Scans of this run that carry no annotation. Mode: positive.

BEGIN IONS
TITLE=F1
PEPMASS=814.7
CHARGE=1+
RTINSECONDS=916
184.1 67
185.1 13
186.1 5
211.7 100
303.5 7
500.2 4
814.6 4
END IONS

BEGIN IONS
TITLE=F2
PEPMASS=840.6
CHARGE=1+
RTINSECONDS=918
86.1 14
147.0 9
528.8 7
546.8 36
644.8 9
657.5 23
712.6 5
781.5 100
840.6 42
END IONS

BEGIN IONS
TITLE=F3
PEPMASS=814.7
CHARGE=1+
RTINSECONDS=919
184.1 86
185.1 23
186.1 4
211.9 100
211.9 18
211.9 20
212.0 17
212.0 13
212.0 6
243.1 4
303.5 17
556.9 4
629.5 15
814.6 6
END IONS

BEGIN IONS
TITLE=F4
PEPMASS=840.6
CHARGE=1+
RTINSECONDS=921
86.1 12
147.0 8
528.8 10
546.8 35
644.8 7
657.5 28
781.5 100
840.6 46
END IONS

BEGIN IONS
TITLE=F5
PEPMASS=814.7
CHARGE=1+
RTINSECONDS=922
70.9 5
184.1 100
185.1 18
186.1 6
211.7 91
303.5 7
629.5 7
814.6 6
END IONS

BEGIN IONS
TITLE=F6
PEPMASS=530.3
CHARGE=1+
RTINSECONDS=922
50.2 5
51.4 5
59.7 5
61.5 5
63.7 5
65.0 7
65.0 5
67.3 5
67.4 5
67.8 5
68.8 5
70.5 6
84.4 5
96.7 5
99.4 6
99.5 5
133.1 7
151.2 5
177.1 7
189.2 5
229.2 10
240.3 6
244.9 5
257.2 51
260.6 5
262.9 5
291.1 5
313.3 32
313.8 6
326.8 5
341.3 20
359.2 37
485.3 21
495.1 6
495.4 100
530.4 31
END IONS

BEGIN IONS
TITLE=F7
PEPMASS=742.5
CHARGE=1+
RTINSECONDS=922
52.7 5
53.1 4
60.2 5
60.6 5
60.7 5
63.0 5
65.6 5
71.4 5
82.6 5
89.2 6
89.4 5
110.5 5
150.6 5
211.9 99
211.9 51
211.9 35
211.9 20
211.9 20
212.0 18
212.0 11
213.8 5
213.9 5
238.5 5
303.3 4
384.8 5
528.8 63
546.8 100
560.3 5
636.8 7
676.6 6
END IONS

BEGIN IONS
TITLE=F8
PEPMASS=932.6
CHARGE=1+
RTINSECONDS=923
65.8 6
73.9 5
74.7 5
77.0 4
78.0 4
98.7 4
104.2 5
115.6 5
140.3 5
183.0 6
211.9 54
211.9 100
211.9 25
211.9 19
211.9 17
212.0 17
212.0 12
261.2 5
307.9 6
834.6 7
END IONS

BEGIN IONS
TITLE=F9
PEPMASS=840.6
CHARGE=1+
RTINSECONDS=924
86.1 17
147.0 7
528.8 8
546.8 40
644.8 9
657.5 21
711.6 8
781.5 100
840.6 35
END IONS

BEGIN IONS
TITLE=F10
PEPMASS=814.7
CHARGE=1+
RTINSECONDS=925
67.6 4
77.5 4
81.0 4
81.1 5
88.7 4
96.8 4
100.3 4
152.6 4
162.7 5
171.0 4
184.1 100
185.1 26
186.1 9
195.6 4
211.7 40
211.7 88
243.9 5
310.8 4
548.6 4
629.5 6
814.6 8
END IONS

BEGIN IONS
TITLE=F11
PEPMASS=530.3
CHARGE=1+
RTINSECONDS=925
52.4 5
67.5 5
77.3 4
89.1 7
104.2 5
121.7 5
133.1 8
133.2 4
160.7 5
164.0 5
172.9 5
209.1 6
229.2 6
250.7 6
257.2 38
291.2 7
313.3 25
341.3 10
359.2 44
485.3 19
495.4 100
510.4 5
530.4 28
END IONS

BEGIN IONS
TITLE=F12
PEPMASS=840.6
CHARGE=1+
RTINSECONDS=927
86.1 13
147.0 8
184.1 7
211.9 11
211.9 46
211.9 7
212.0 6
546.8 36
644.8 9
657.5 19
781.5 100
840.6 41
END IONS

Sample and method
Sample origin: Saccharomyces cerevisiae
MS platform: Q Exactive
Study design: Targeted lipidomics validation of LipidCreator transition lists in a yeast lipid matrix. Target lipids were spiked into Saccharomyces cerevisiae extract alongside decoy lipids to assess true and false identifications. No experimental group comparison is designed.
Sample: method: LC-MS PRM, Q Exactive HF, C18 reverse phase; material: yeast lipid extract spiked with target lipid standards
Title: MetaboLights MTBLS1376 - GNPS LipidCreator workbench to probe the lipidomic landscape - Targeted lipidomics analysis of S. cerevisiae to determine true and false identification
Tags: GNPS Metabolomics MetaboLights
MassIVE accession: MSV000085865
